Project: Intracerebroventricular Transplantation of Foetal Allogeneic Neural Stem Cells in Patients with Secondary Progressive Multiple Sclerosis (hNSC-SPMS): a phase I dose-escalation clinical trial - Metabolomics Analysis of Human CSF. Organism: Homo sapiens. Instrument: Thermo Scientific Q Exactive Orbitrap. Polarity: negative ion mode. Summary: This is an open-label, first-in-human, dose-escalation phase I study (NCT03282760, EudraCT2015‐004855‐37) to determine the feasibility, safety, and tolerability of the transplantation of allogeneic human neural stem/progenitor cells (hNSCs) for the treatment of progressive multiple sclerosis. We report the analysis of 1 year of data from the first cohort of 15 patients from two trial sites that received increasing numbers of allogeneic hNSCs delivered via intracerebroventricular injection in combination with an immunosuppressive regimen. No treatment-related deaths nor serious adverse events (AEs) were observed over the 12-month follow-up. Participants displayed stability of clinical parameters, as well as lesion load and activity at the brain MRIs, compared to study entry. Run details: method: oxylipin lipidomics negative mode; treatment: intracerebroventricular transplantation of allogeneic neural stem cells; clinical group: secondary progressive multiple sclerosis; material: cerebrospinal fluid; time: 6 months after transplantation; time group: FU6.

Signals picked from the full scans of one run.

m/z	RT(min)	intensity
329.1967	3.55	2.5e4
158.0812	3.55	2.3e4
285.9422	3.55	2.3e4
132.0442	3.55	1.9e4
222.6845	3.56	8.5e4
238.6782	3.56	5.2e4
191.1071	3.56	4.7e4
164.8944	3.56	4.4e4
239.9030	3.56	2.3e4
358.0134	3.56	2.0e4
193.0976	3.56	1.9e4
128.0704	3.56	1.9e4
223.3747	3.56	2.7e5
178.9769	3.56	6.1e4
431.2646	3.56	2.7e4
184.0973	3.56	2.0e4
211.1332	3.57	5.4e4
459.2025	3.58	1.3e5
289.0690	3.58	3.1e4
744.1404	3.58	3.0e4
309.1705	3.58	2.3e4
208.9759	3.58	2.3e4
515.1215	3.59	1.6e5
249.9780	3.59	1.4e5
223.3789	3.59	9.0e4
193.9258	3.59	5.3e4
292.9949	3.59	3.5e4
584.1386	3.59	3.1e4
583.1095	3.59	3.0e4
405.0895	3.59	2.8e4
267.1603	3.59	1.9e4
351.0343	3.59	1.5e5
505.0929	3.59	2.7e4
361.0635	3.60	3.9e4
229.1802	3.60	3.6e4
243.0176	3.60	3.2e4
209.1540	3.60	2.4e4
315.0580	3.61	1.1e5
316.0570	3.61	2.5e4
325.2495	3.61	6.7e4
204.9398	3.61	3.0e4
221.0816	3.62	2.5e5
601.3228	3.62	7.6e4
253.1439	3.62	1.9e4
427.0319	3.63	2.4e4
533.2391	3.63	2.2e4
214.1527	3.63	2.0e4
445.2959	3.64	1.4e5
419.0509	3.64	4.5e4
511.1161	3.64	4.1e4
146.9223	3.64	6.1e4
118.9256	3.64	5.3e4
255.1346	3.64	1.9e4
117.9273	3.65	1.9e5
150.0118	3.65	6.3e4
286.0644	3.65	6.0e4
341.0778	3.65	4.6e4
136.8933	3.65	1.9e4
277.0335	3.65	1.9e4
167.0192	3.65	1.7e5
225.1126	3.65	6.2e4
287.0618	3.65	5.2e4
150.9877	3.65	3.5e4
193.0862	3.65	3.0e4
449.1505	3.65	2.4e4
307.1166	3.66	3.8e4
251.1288	3.66	3.1e4
201.9403	3.66	1.9e4
239.1284	3.67	2.0e5
154.0623	3.67	2.1e4
309.1704	3.69	2.9e4
190.0978	3.69	2.2e4
451.0223	3.69	3.3e4
329.1968	3.69	2.0e4
269.1311	3.70	4.7e4
501.2046	3.70	4.5e4
223.3756	3.71	1.2e5
222.6835	3.72	7.2e4
238.6774	3.72	3.6e4
346.1773	3.72	3.3e4
157.0496	3.72	2.8e4
273.0979	3.72	2.1e4
297.2070	3.72	1.9e4
329.2334	3.73	1.9e5
227.1649	3.73	8.7e4
249.1530	3.73	4.2e4
302.0220	3.73	4.1e4
554.1247	3.73	4.1e4
439.1527	3.73	3.8e4
345.2284	3.73	3.2e4
127.0385	3.73	3.1e4
517.2444	3.73	3.1e4
397.2207	3.73	3.0e4
658.1338	3.73	3.0e4
302.0051	3.73	2.6e4
318.0368	3.73	2.1e4
301.0230	3.73	2.7e5
367.0292	3.73	2.0e5
255.2328	3.73	1.9e5
315.1368	3.73	1.3e5
558.1191	3.73	1.3e5
282.9948	3.73	1.2e5
241.0022	3.73	1.2e5
503.2286	3.73	1.2e5
301.0056	3.73	1.0e5
259.0130	3.73	7.4e4
243.0178	3.73	7.0e4
421.0841	3.73	6.8e4
573.3644	3.73	6.5e4
323.2204	3.73	5.6e4
283.2643	3.73	5.4e4
405.0893	3.73	4.6e4
669.4375	3.73	4.3e4
201.1127	3.73	4.3e4
284.9742	3.73	3.8e4
242.1757	3.73	3.3e4
171.0654	3.73	3.2e4
316.0573	3.73	2.9e4
241.2168	3.73	2.9e4
559.0878	3.73	2.7e4
626.1073	3.73	2.7e4
562.1259	3.73	2.6e4
557.0871	3.73	2.5e4
435.0995	3.73	2.2e4
101.0230	3.73	2.2e4
315.0215	3.73	2.0e4
357.0139	3.74	2.6e5
315.0579	3.74	1.6e5
208.9755	3.74	4.5e4
311.0628	3.74	3.8e4
361.0632	3.74	3.5e4
317.0542	3.74	2.6e4
453.1412	3.74	2.2e4
241.1074	3.74	2.0e4
241.1190	3.74	1.9e4
236.1051	3.75	2.2e5
221.1543	3.75	1.6e5
361.1633	3.75	1.0e5
351.0344	3.75	9.6e4
309.0835	3.75	5.2e4
116.9196	3.75	4.5e4
220.1465	3.75	3.7e4
283.1105	3.75	1.9e5
431.2648	3.75	3.2e4
255.1601	3.76	2.8e4
431.2289	3.76	2.2e4
705.3285	3.76	2.8e5
695.2999	3.76	3.1e4
221.1181	3.76	2.1e4
257.1757	3.77	1.8e5
467.2647	3.77	7.2e4
237.0437	3.77	6.2e4
253.0750	3.77	4.2e4
423.1925	3.77	2.6e4
445.2960	3.78	6.2e4
279.1580	3.78	3.3e4
331.2492	3.78	2.1e4
411.1580	3.78	5.0e4
393.2282	3.78	4.2e4
315.1812	3.78	3.8e4
343.2125	3.80	9.7e4
431.2196	3.80	5.5e4
341.2333	3.80	3.1e4
202.9389	3.80	1.9e4
285.1343	3.82	1.4e5
211.0605	3.82	3.5e4
431.2647	3.82	3.2e4
327.1637	3.82	2.3e4
353.1220	3.82	2.0e4
375.0244	3.83	2.7e5
761.3549	3.83	2.6e4
411.0011	3.83	2.5e4
315.1369	3.84	2.7e4
243.1964	3.84	1.0e5
425.0534	3.84	5.2e4
365.0344	3.84	4.2e4
427.0497	3.84	3.2e4
168.0187	3.85	2.4e5
209.0665	3.85	2.3e5
431.0326	3.85	2.2e5
150.9877	3.85	1.7e5
449.0433	3.85	4.7e4
226.9867	3.85	4.1e4
495.2636	3.85	4.0e4
353.0405	3.85	3.6e4
329.0913	3.85	3.3e4
495.2998	3.85	3.1e4
386.9523	3.85	2.8e4
433.0119	3.85	2.6e4
265.1481	3.85	2.4e4
152.9670	3.85	2.3e4
168.9985	3.85	2.2e4
333.1380	3.85	2.6e5
195.0143	3.85	2.2e5
483.9981	3.85	1.1e5
275.0364	3.85	8.6e4
137.0264	3.85	8.4e4
384.9497	3.85	7.2e4
387.9882	3.85	6.3e4
211.0458	3.85	6.3e4
384.9901	3.85	5.6e4
382.9490	3.85	4.6e4
323.1841	3.85	4.6e4
381.9502	3.85	4.4e4
378.9511	3.85	3.8e4
289.0589	3.85	3.7e4
383.9499	3.85	3.3e4
284.5612	3.85	3.0e4
624.0491	3.85	2.8e4
380.9491	3.85	2.6e4
127.0384	3.85	2.5e4
196.0139	3.85	2.5e4
210.0659	3.85	2.0e4
436.0826	3.85	2.0e4
361.0633	3.86	3.0e5
277.0334	3.86	3.7e4
285.5666	3.86	2.8e4
213.0251	3.86	2.3e4
316.0568	3.87	2.6e5
317.0542	3.87	1.7e5
351.0344	3.87	7.2e4
243.0178	3.87	3.0e4
353.0305	3.87	2.6e4
318.0533	3.87	2.4e4
222.6790	3.87	5.2e4
253.1809	3.87	2.1e4
501.0518	3.88	2.8e4
327.2177	3.88	2.6e4
573.3646	3.88	2.2e4
387.2864	3.89	2.1e5
197.1540	3.89	4.7e4
273.1708	3.89	4.5e4
585.2862	3.89	2.1e4
375.0245	3.89	2.5e5
241.1443	3.89	9.1e4
386.2913	3.89	3.5e4
411.0009	3.89	2.1e4
357.0139	3.90	2.6e5
431.1839	3.90	2.5e5
211.0606	3.90	8.4e4
285.1342	3.90	7.3e4
311.0630	3.90	4.9e4
421.1568	3.90	2.5e4
302.0048	3.91	2.4e5
303.0024	3.91	1.7e5
368.9932	3.91	1.0e5
228.9658	3.91	8.5e4
343.0527	3.91	3.2e4
347.0110	3.91	3.0e4
304.0015	3.91	2.2e4
271.0131	3.91	2.0e4
427.0324	3.92	1.6e5
437.0614	3.92	9.6e4
235.0073	3.92	5.2e4
481.0876	3.92	4.5e4
225.1493	3.92	2.8e4
444.9955	3.92	2.0e4
150.9877	3.92	1.5e5
375.0595	3.92	1.1e5
150.0118	3.92	5.4e4
211.0458	3.92	5.0e4
371.8120	3.92	4.6e4
249.1491	3.92	3.5e4
429.0474	3.92	3.1e4
417.0718	3.92	2.6e4
355.0352	3.92	2.2e4
127.0382	3.92	2.1e4
447.0642	3.93	1.6e5
435.0821	3.93	8.9e4
223.3763	3.93	7.2e4
283.1552	3.93	5.0e4
479.1085	3.93	4.8e4
450.0437	3.93	2.7e4
151.9874	3.93	2.2e4
431.0327	3.94	2.8e5
282.9948	3.94	1.2e5
224.0322	3.94	1.0e5
302.0223	3.94	8.4e4
229.1441	3.94	6.3e4
303.0200	3.94	3.9e4
311.2228	3.94	3.0e4
283.9946	3.94	2.7e4
238.6766	3.94	2.6e4
337.0000	3.94	2.5e4
527.0205	3.94	2.1e5
335.0033	3.94	6.6e4
436.9699	3.94	6.4e4
249.9781	3.94	3.7e4
562.9971	3.94	2.6e4
271.1915	3.95	1.2e5
266.1035	3.95	8.1e4
311.1862	3.95	2.3e4
573.0264	3.95	2.0e4
127.0382	3.95	2.0e4
571.1654	3.96	5.0e4
269.2122	3.97	1.5e5
291.0159	3.97	1.4e5
233.0280	3.97	1.0e5
320.1900	3.97	6.6e4
421.0300	3.97	6.3e4
280.9885	3.97	1.9e4
285.2071	3.99	2.6e5
307.1904	3.99	5.5e4
223.3739	3.99	6.0e4
284.9743	3.99	3.9e4
239.4438	3.99	3.1e4
317.1066	3.99	2.0e4
391.2702	4.00	4.9e4
501.0515	4.01	3.8e4
345.0681	4.02	1.1e5
687.3177	4.02	1.1e5
282.9944	4.02	9.0e4
227.0039	4.02	4.7e4
447.3113	4.02	4.6e4
257.2123	4.02	4.3e4
325.2379	4.02	4.0e4
312.4986	4.03	2.5e5
313.6558	4.03	2.3e5
239.0230	4.03	1.4e5
343.0526	4.03	6.8e4
281.0153	4.03	6.6e4
367.0140	4.03	5.0e4
452.9701	4.03	4.5e4
456.9676	4.03	4.1e4
415.0026	4.03	3.6e4
302.9847	4.03	3.4e4
153.0576	4.03	2.9e4
341.1781	4.03	2.7e4
297.5110	4.03	2.4e4
144.0442	4.03	2.1e4
162.0662	4.03	2.0e4
316.0574	4.03	2.4e5
133.0678	4.03	1.6e5
317.0542	4.03	1.6e5
296.5124	4.03	1.6e5
558.0169	4.03	1.5e5
416.0016	4.03	1.5e5
297.5797	4.03	1.3e5
680.0758	4.03	1.2e5
138.0259	4.03	1.2e5
313.4970	4.03	7.3e4
382.0533	4.03	6.8e4
313.6631	4.03	6.1e4
101.9323	4.03	5.9e4
353.0493	4.03	5.1e4
264.9830	4.03	4.9e4
455.9689	4.03	4.6e4
403.0484	4.03	4.6e4
341.0739	4.03	4.5e4
151.0784	4.03	4.3e4
179.0737	4.03	3.9e4
455.9854	4.03	3.7e4
287.2224	4.03	3.6e4
315.6576	4.03	3.4e4
335.1169	4.03	2.9e4
146.0812	4.03	2.4e4
225.1113	4.03	2.4e4
184.0971	4.03	2.0e4
381.0535	4.04	1.5e5
240.0634	4.04	1.3e5
312.5061	4.04	1.1e5
458.9678	4.04	5.7e4
277.1442	4.04	5.3e4
333.1382	4.04	5.1e4
383.0512	4.04	4.0e4
403.1103	4.04	3.5e4
153.0910	4.04	2.5e4
107.0237	4.04	2.3e4
231.9315	4.04	2.3e4
110.0597	4.04	2.0e4
451.0225	4.04	9.5e4
435.2958	4.04	8.7e4
159.0084	4.04	8.0e4
413.0028	4.04	7.3e4
314.6608	4.04	6.3e4
296.5086	4.04	5.3e4
493.0693	4.04	3.8e4
431.1231	4.04	3.2e4
156.0656	4.04	1.9e4
458.0008	4.05	6.4e4
201.1490	4.05	4.4e4
525.0410	4.05	3.8e4
439.1524	4.05	2.7e4
127.0371	4.05	2.2e4
360.9737	4.05	2.0e4
175.9586	4.05	1.9e4
259.1187	4.06	2.6e4
127.0136	4.06	2.2e4
222.1243	4.06	2.2e4
311.2226	4.06	2.1e4
495.0487	4.06	2.4e5
450.0431	4.06	5.3e4
485.0197	4.06	3.6e4
242.0608	4.06	2.0e4
393.1042	4.07	2.9e4
541.0361	4.07	2.3e4
385.0812	4.07	2.2e4
293.1800	4.08	7.3e4
744.1404	4.08	2.3e4
215.1647	4.10	8.3e4
